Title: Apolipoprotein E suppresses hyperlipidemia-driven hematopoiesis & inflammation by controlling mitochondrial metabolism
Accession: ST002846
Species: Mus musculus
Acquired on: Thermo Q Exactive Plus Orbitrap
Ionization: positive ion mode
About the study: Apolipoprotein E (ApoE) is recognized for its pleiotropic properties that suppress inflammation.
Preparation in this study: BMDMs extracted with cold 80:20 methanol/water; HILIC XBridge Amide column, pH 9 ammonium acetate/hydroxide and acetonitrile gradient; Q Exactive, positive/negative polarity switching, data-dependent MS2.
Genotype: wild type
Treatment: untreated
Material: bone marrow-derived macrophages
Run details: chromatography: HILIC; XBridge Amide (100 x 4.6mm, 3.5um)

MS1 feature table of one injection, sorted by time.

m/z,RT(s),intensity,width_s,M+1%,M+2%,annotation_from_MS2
74.0964,6,4.7e7,8,-,-,
81.0446,6,5.2e6,7,-,-,
74.0964,7,4.3e7,7,-,-,
83.0603,7,1.3e7,8,-,-,
184.1808,7,3.6e6,21,9,-,C10H22N3+
141.1386,7,3.1e6,11,-,-,
139.1229,7,2.3e6,15,7,-,
167.1542,9,3.6e6,9,10,-,C10H19N2+
105.0423,16,2.5e6,19,-,-,
81.0448,21,6.4e6,9,-,-,
83.0603,30,1.5e7,24,5,-,
79.9897,30,3.9e6,12,-,-,
64.0160,30,2.2e6,7,-,-,
81.0448,32,6.3e6,7,-,-,
105.0423,35,2.8e6,9,-,-,
165.0509,37,2.0e6,9,-,-,
64.0160,46,2.3e6,31,-,-,
165.0509,47,1.9e6,12,-,-,
105.0423,49,3.0e6,14,-,-,
79.9898,53,3.8e6,7,-,-,
83.0603,63,1.5e7,24,0,-,
105.0423,63,2.9e6,23,-,-,
165.0509,63,1.9e6,30,-,-,
83.0603,79,1.5e7,7,-,-,
79.9897,79,4.1e6,24,-,-,
83.0604,82,1.4e7,7,0,-,
79.9898,84,3.8e6,7,-,-,
64.0160,84,2.2e6,9,-,-,
81.0448,93,6.7e6,29,-,-,
132.1019,93,2.8e6,80,-,-,
83.0603,94,1.5e7,19,-,-,
105.0423,94,3.1e6,17,-,-,
95.0604,94,1.9e6,97,-,-,C5H7N2+
165.0509,96,1.8e6,17,-,-,
105.0423,108,3.0e6,19,-,-,
165.0509,115,1.8e6,21,-,-,
81.0448,120,6.3e6,7,-,-,
105.0423,122,3.2e6,16,-,-,
83.0603,124,1.5e7,7,-,-,
165.0508,124,1.8e6,7,-,-,
81.0448,127,6.7e6,33,-,-,
81.0448,136,6.5e6,9,-,-,
64.0160,136,2.3e6,14,-,-,
95.0604,136,2.1e6,130,-,-,C5H7N2+
83.0603,138,1.5e7,19,0,-,
79.9897,143,4.5e6,73,-,-,
105.0423,143,3.5e6,10,-,-,
64.0160,143,2.9e6,12,-,-,
136.9402,143,1.8e6,33,-,-,
165.0509,144,2.8e6,26,-,-,
146.1652,144,2.5e6,14,7,-,spermidine; C7H19N3 [M+H]+
105.0423,148,3.6e6,7,-,-,
105.0424,155,3.3e6,24,-,-,
83.0604,160,1.4e7,12,0,-,
81.0448,160,6.3e6,7,-,-,
132.1019,160,2.7e6,48,-,-,
79.9898,163,3.8e6,10,-,-,
83.0604,170,1.6e7,10,-,-,
886.3994,174,3.0e6,7,59,18,
702.2126,174,2.3e6,8,65,52,
695.3576,174,1.8e6,8,38,-,
776.2309,174,1.7e6,7,78,61,
654.3316,175,1.8e7,7,37,7,
886.5569,175,6.1e6,8,47,-,
884.5422,175,5.5e6,8,57,-,
536.1659,175,3.8e6,7,45,29,
860.5419,175,3.6e6,8,56,-,
628.1943,175,3.3e6,7,63,42,
888.5718,175,3.1e6,8,48,29,
862.5564,175,2.8e6,8,45,-,
554.1758,175,2.5e6,8,51,33,
391.2844,177,2.6e6,7,25,-,
838.5570,177,2.1e6,10,51,-,
422.2902,179,4.6e6,7,26,-,
402.3214,179,3.9e6,7,21,-,
394.2592,179,3.6e6,8,25,-,
424.3059,179,1.8e6,10,28,-,
366.2275,180,6.5e6,8,20,-,C20H32NO5+
349.2010,180,2.1e6,8,19,-,
127.1118,180,2.1e6,10,-,-,
399.2503,182,1.1e8,8,20,3,Tri(butoxyethyl)phosphate; C18H39O7P [M+H]+
338.3418,182,3.2e7,8,23,2,FA 22:1 amide; C22H43NO [M+H]+
675.6745,182,9.1e6,8,48,12,
437.2064,182,7.1e6,8,18,4,
421.2328,182,4.8e6,8,18,-,
228.1959,182,3.8e6,7,-,-,
457.3039,182,3.0e6,8,23,-,
226.1802,182,2.7e6,7,-,-,
323.2944,182,2.2e6,10,-,-,
244.1909,182,2.2e6,13,15,-,
314.2690,182,1.9e6,10,-,-,
286.2378,184,5.7e6,8,15,-,
398.2412,184,5.4e6,10,-,-,
413.2298,184,4.4e6,8,17,-,
434.3124,184,4.1e6,8,26,-,
269.2113,184,3.7e6,8,18,-,
351.2166,184,2.2e6,10,19,-,
354.2849,184,2.2e6,8,-,-,
368.2432,184,1.9e6,10,-,-,
300.2534,184,1.8e6,10,-,-,
364.3421,184,1.7e6,8,26,-,
336.3260,184,1.7e6,10,-,-,
393.2860,185,1.6e8,10,23,3,
376.2590,185,2.1e7,10,21,3,
414.2152,185,1.1e7,12,23,7,
768.5364,185,1.1e7,8,48,13,
350.3264,185,7.1e6,8,23,49,
272.2222,185,4.6e6,8,13,-,
452.3943,185,3.2e6,8,24,-,
415.2817,185,2.6e6,8,-,-,
408.3682,185,2.4e6,8,23,25,
789.4658,185,2.1e6,10,45,16,
773.4919,185,1.8e6,10,46,-,
399.3079,185,1.8e6,8,-,-,
438.3789,187,1.2e7,8,26,-,
394.3525,187,8.9e6,8,24,-,
336.3109,187,6.0e6,8,19,-,
380.3371,187,5.0e6,8,19,-,
400.3052,187,4.6e6,8,23,-,
459.3083,187,4.2e6,7,-,-,
443.3341,187,3.8e6,7,-,-,
382.3163,187,3.7e6,10,20,-,
496.4209,187,3.6e6,10,29,-,
255.1957,187,3.5e6,8,16,-,
540.4472,187,3.5e6,8,30,-,
487.3605,187,3.1e6,8,-,-,
322.2952,187,3.0e6,10,-,-,
465.2613,187,3.0e6,8,26,-,
258.2066,187,2.5e6,10,-,-,
241.1799,187,2.2e6,8,-,-,
561.3759,187,2.1e6,8,33,-,
449.2871,187,2.0e6,8,-,-,
445.2926,187,1.8e6,8,-,-,
517.3504,187,1.8e6,7,-,-,
334.2950,187,1.8e6,8,-,-,
429.3187,187,1.8e6,8,-,-,
382.2225,187,1.7e6,8,-,-,
482.4053,189,1.1e7,8,28,-,
444.3319,189,8.5e6,10,27,-,
424.3632,189,5.6e6,8,27,-,
503.3347,189,5.5e6,8,25,-,
509.2877,189,4.5e6,8,30,-,
308.2795,189,3.6e6,8,18,-,
320.2795,189,3.5e6,10,-,-,
345.2037,189,3.1e6,8,-,-,
584.4729,189,2.5e6,10,36,-,
329.2298,189,2.5e6,8,-,-,
410.3476,189,2.5e6,8,-,-,
489.3192,189,2.2e6,8,-,-,
493.3136,189,2.1e6,8,34,-,
366.3213,189,2.0e6,11,-,-,
300.2170,189,2.0e6,10,24,-,
531.3870,189,1.9e6,8,-,-,
546.4006,189,1.7e6,8,-,-,
532.3847,190,1.9e7,8,28,5,
324.2744,190,1.8e7,8,15,-,C16H38NO5+
488.3584,190,1.3e7,8,27,-,
526.4317,190,1.1e7,8,30,-,
570.4572,190,9.7e6,8,33,-,
553.3142,190,7.6e6,8,27,7,
307.2479,190,6.8e6,8,17,-,
468.3895,190,6.2e6,8,31,-,
512.4159,190,6.2e6,8,30,-,
547.3613,190,5.6e6,8,28,-,
591.3868,190,5.3e6,8,34,-,
432.2380,190,5.3e6,8,24,-,
332.2795,190,4.3e6,8,19,-,
454.3739,190,3.9e6,7,24,-,
533.3459,190,3.3e6,8,28,-,
396.3318,190,2.6e6,8,19,-,
628.4983,190,2.2e6,8,32,-,
537.3399,190,1.9e6,10,31,-,
519.3300,190,1.8e6,10,-,-,
352.3058,190,1.8e6,13,26,-,
294.2639,190,1.8e6,8,-,-,
576.4105,192,1.8e7,7,34,7,
620.4360,192,1.6e7,8,34,8,
597.3398,192,9.0e6,8,31,10,
641.3652,192,6.8e6,8,37,12,
614.4829,192,6.8e6,7,36,-,
556.4416,192,5.7e6,8,35,-,
294.2275,192,5.2e6,8,-,-,
658.5094,192,4.4e6,8,33,-,
302.2326,192,4.2e6,10,17,-,
498.4003,192,4.2e6,8,25,-,
306.2640,192,4.2e6,8,-,-,
635.4122,192,4.1e6,8,29,-,
542.4266,192,3.7e6,8,28,-,
600.4680,192,3.7e6,8,37,-,
249.2062,192,3.4e6,8,-,-,
440.3582,192,3.2e6,8,23,-,
577.3714,192,3.0e6,8,31,-,
484.3845,192,2.9e6,8,23,-,
679.4373,192,2.6e6,8,-,-,
285.2061,192,2.4e6,10,-,-,
266.2328,192,2.4e6,8,-,-,
338.2536,192,2.3e6,11,-,-,
621.3973,192,2.3e6,8,-,-,
350.2899,192,2.2e6,10,20,-,
283.1670,192,2.1e6,8,-,-,
563.3552,192,2.0e6,8,-,-,
581.3659,192,1.8e6,10,-,-,
607.3819,192,1.7e6,7,-,-,
404.2067,193,1.0e8,7,25,3,C22H30NO6+
387.1804,193,2.5e7,8,24,-,
425.1360,193,2.4e7,10,25,6,
83.0604,193,2.2e7,30,-,-,
664.4625,193,1.5e7,7,37,8,
368.2642,193,1.4e7,8,20,-,
445.2332,193,1.1e7,10,26,-,
708.4881,193,9.8e6,8,38,9,
81.0448,193,7.8e6,48,-,-,
685.3908,193,5.8e6,8,42,-,
409.1620,193,5.8e6,10,21,-,
387.1929,193,4.3e6,8,25,75,
288.2170,193,4.3e6,10,16,-,
324.2017,193,4.2e6,8,-,-,
258.1702,193,3.9e6,8,16,-,
373.2197,193,3.4e6,10,17,-,
644.4936,193,3.2e6,8,34,-,
702.5349,193,3.1e6,7,35,-,
528.4109,193,2.9e6,7,35,-,
586.4524,193,2.9e6,8,33,-,
271.1906,193,2.7e6,10,-,-,
305.2686,193,2.6e6,10,-,-,
343.1877,193,2.3e6,8,-,-,
688.5189,193,2.3e6,8,39,-,
630.4779,193,2.1e6,8,37,-,
665.4230,193,2.0e6,8,25,-,
811.3073,193,2.0e6,7,-,-,
746.5613,193,2.0e6,8,-,-,
549.3404,193,1.8e6,8,-,-,
241.1435,193,1.7e6,10,-,-,
723.4639,193,1.7e6,7,37,-,
310.2224,195,3.5e7,8,15,-,
293.1959,195,1.7e7,8,14,-,
331.1516,195,7.5e6,8,14,7,
752.5134,195,6.7e6,7,43,-,
228.1959,195,5.9e6,8,14,-,
315.1777,195,4.9e6,8,14,6,
729.4174,195,4.0e6,8,45,-,
773.4427,195,3.0e6,8,37,-,
291.2530,195,2.8e6,10,-,-,
572.4366,195,2.6e6,8,29,-,
616.4621,195,2.1e6,8,31,-,
244.1544,195,1.8e6,10,-,-,
674.5032,195,1.7e6,7,33,-,
796.5400,197,3.7e6,8,41,-,
840.5654,197,1.8e6,8,50,-,
501.2894,198,5.2e6,7,27,-,
235.1541,198,2.1e6,8,-,-,
277.2374,198,1.9e6,8,-,-,
252.1807,198,1.8e6,8,-,-,
316.2117,200,5.7e6,10,16,-,
324.2379,200,3.5e6,8,-,-,
214.1802,200,3.2e6,10,-,-,
329.1934,200,2.0e6,8,-,-,
254.1600,202,3.2e6,7,-,-,
420.2014,202,2.0e6,10,26,-,
224.1857,203,7.8e6,8,8,-,
207.1592,203,7.1e6,8,9,-,
266.1964,203,6.8e6,8,11,-,
249.1697,203,6.5e6,8,12,-,
389.2507,203,5.5e6,8,17,-,
271.1518,203,5.2e6,7,11,-,
384.2953,203,5.0e6,8,18,-,
287.1255,203,3.9e6,8,12,-,
245.1151,203,2.3e6,8,-,-,
405.2245,203,2.0e6,8,-,-,
212.1645,203,1.9e6,8,-,-,
340.2327,203,1.7e6,8,-,-,
240.1805,207,1.1e8,8,10,1,C10H22O5 [M+NH4]+
326.2535,207,5.3e7,8,16,2,
331.2088,207,4.2e7,8,17,2,
309.2270,207,4.1e7,7,15,2,
347.1827,207,2.8e7,7,15,6,
261.1099,207,1.7e7,8,10,7,
223.1540,207,6.4e6,8,12,-,
243.1830,207,2.7e6,8,27,-,
485.3581,207,2.3e6,10,25,-,
245.1359,208,5.0e6,8,11,-,
64.0160,208,4.0e6,74,-,-,
282.1910,208,2.6e6,10,-,-,
521.3349,208,1.9e6,8,26,36,
247.1540,208,1.9e6,8,-,-,
132.1020,210,2.6e6,50,-,-,
251.1852,212,3.0e8,8,14,1,
273.1672,212,1.1e8,8,13,1,
289.1411,212,6.9e7,8,13,7,
268.2120,212,4.3e7,8,12,1,
83.0604,212,2.0e7,30,5,-,
81.0448,212,7.4e6,23,-,-,
257.2225,215,3.1e6,7,13,-,
854.5675,215,2.0e6,8,51,-,
794.6042,217,6.3e7,8,48,24,
834.5998,217,1.2e7,8,54,-,
792.5886,217,1.1e7,8,50,-,
832.5863,217,7.1e6,8,52,-,
820.6197,217,7.1e6,7,57,-,
818.6046,217,5.6e6,7,45,-,
822.6343,217,4.7e6,7,48,19,
830.5689,217,4.6e6,8,52,-,
856.5830,217,4.4e6,7,51,-,
858.5987,217,3.9e6,8,50,-,
790.5722,217,2.6e6,8,56,-,
88.2887,217,2.6e6,7,-,-,
808.5836,218,4.7e7,8,50,-,
768.5883,218,4.6e7,8,52,14,PC O-36:4; C44H82NO7P [M+H]+
810.5984,218,3.8e7,8,48,16,
766.5730,218,1.6e7,10,46,-,
806.5692,218,1.4e7,8,53,-,
836.6136,218,1.0e7,8,51,27,
780.5883,218,3.1e6,8,45,-,
85.3978,218,1.9e6,7,-,-,
237.1697,220,6.2e6,10,14,-,
796.5817,220,2.0e6,7,67,-,
86.9505,220,2.0e6,7,-,-,
804.5534,220,1.7e6,8,49,-,
782.5679,222,8.0e7,8,51,29,
786.5990,222,2.6e7,8,50,18,
193.1435,222,1.7e7,8,8,-,
780.5525,222,1.1e7,8,51,-,
210.1700,222,9.8e6,8,9,-,
215.1254,222,7.2e6,7,9,-,
231.0994,222,7.1e6,7,10,7,
750.5415,222,5.2e6,8,45,-,
740.5580,222,5.1e6,8,48,16,
754.5722,222,2.5e6,8,49,15,
752.5561,222,2.4e6,8,40,-,
744.5891,222,2.4e6,8,52,-,
820.5244,222,2.2e6,8,45,20,
760.5831,223,3.2e7,8,45,11,
758.5678,223,2.1e7,8,46,-,
724.5268,223,6.5e6,8,48,13,
756.5519,223,3.1e6,8,44,-,
754.5354,223,2.8e6,8,52,-,
768.5529,223,2.4e6,8,-,-,
772.5827,223,2.3e6,7,51,-,
712.5266,223,2.1e6,8,41,-,
746.6042,223,2.0e6,8,47,-,
732.5529,225,2.9e7,8,41,13,
326.3781,225,5.0e6,8,28,-,
730.5374,225,4.3e6,8,45,-,
746.5682,225,3.9e6,8,42,13,
198.0526,225,3.7e6,8,-,-,
718.5729,225,2.3e6,8,44,-,
360.3623,227,6.2e7,7,28,3,C25H46N+
466.1754,227,5.3e6,8,22,-,
388.3936,227,5.0e6,8,27,-,
384.2532,227,4.5e6,7,26,-,
64.0160,227,2.5e6,10,-,-,
704.5212,227,2.4e6,7,42,-,
332.3311,228,1.4e8,7,25,3,C23H42N+
226.1649,228,1.6e7,5,-,-,
209.1384,228,1.4e7,5,-,-,
302.2326,228,8.2e6,7,15,-,
247.0943,228,5.7e6,5,-,-,
350.2689,228,4.5e6,7,-,-,
219.1743,228,3.8e6,7,15,-,
298.3469,228,3.8e6,7,-,-,
323.1620,228,3.1e6,7,-,-,
223.1541,228,2.8e6,7,-,-,
132.1019,228,2.8e6,13,7,-,
366.2922,228,2.7e6,7,-,-,
706.5367,228,2.2e6,7,-,-,
842.6241,228,2.1e6,5,-,-,
307.1879,228,1.7e6,5,-,-,
304.2999,230,3.1e6,7,21,-,
299.1619,230,2.6e6,7,-,-,
346.3105,231,1.7e6,7,25,-,
496.3402,233,5.3e6,8,24,5,LPC 16:0; C24H50NO7P [M+H]+
524.3717,235,3.6e6,8,28,5,LPC 18:0; C26H54NO7P [M+H]+
217.1044,252,8.9e6,25,7,-,
233.0783,252,2.7e6,25,7,5,
192.1593,252,2.1e6,24,9,-,
130.1590,254,5.3e6,30,8,-,
132.1019,254,2.9e6,117,7,-,C6H14NO2+
388.2534,254,2.3e6,29,16,-,
151.0963,255,2.0e7,8,-,-,
168.1229,255,1.3e7,8,-,-,
300.2012,255,7.8e6,29,12,2,
344.2272,255,4.3e6,32,13,2,
212.1490,257,1.5e7,32,8,-,
256.1753,257,8.7e6,32,10,1,
239.1487,257,6.2e6,30,11,-,
195.1225,262,4.6e7,32,9,-,
173.0783,262,7.1e6,34,6,-,
189.0522,262,3.2e6,39,6,6,
298.0964,262,2.3e6,40,-,-,5'-methylthioadenosine; C11H15N5O3S [M+H]+
151.0964,264,2.6e7,27,7,1,
123.0552,264,1.4e7,29,6,-,
83.0603,267,1.6e7,7,-,-,
101.0709,267,2.6e6,47,-,-,
168.1229,269,1.7e7,24,6,2,
122.0811,270,3.0e6,51,-,-,
83.0603,272,1.7e7,22,5,-,
81.0447,277,6.5e6,51,-,-,
144.9821,277,3.5e6,41,-,-,
95.0603,289,1.9e6,73,-,-,
105.0423,291,2.4e6,54,-,-,
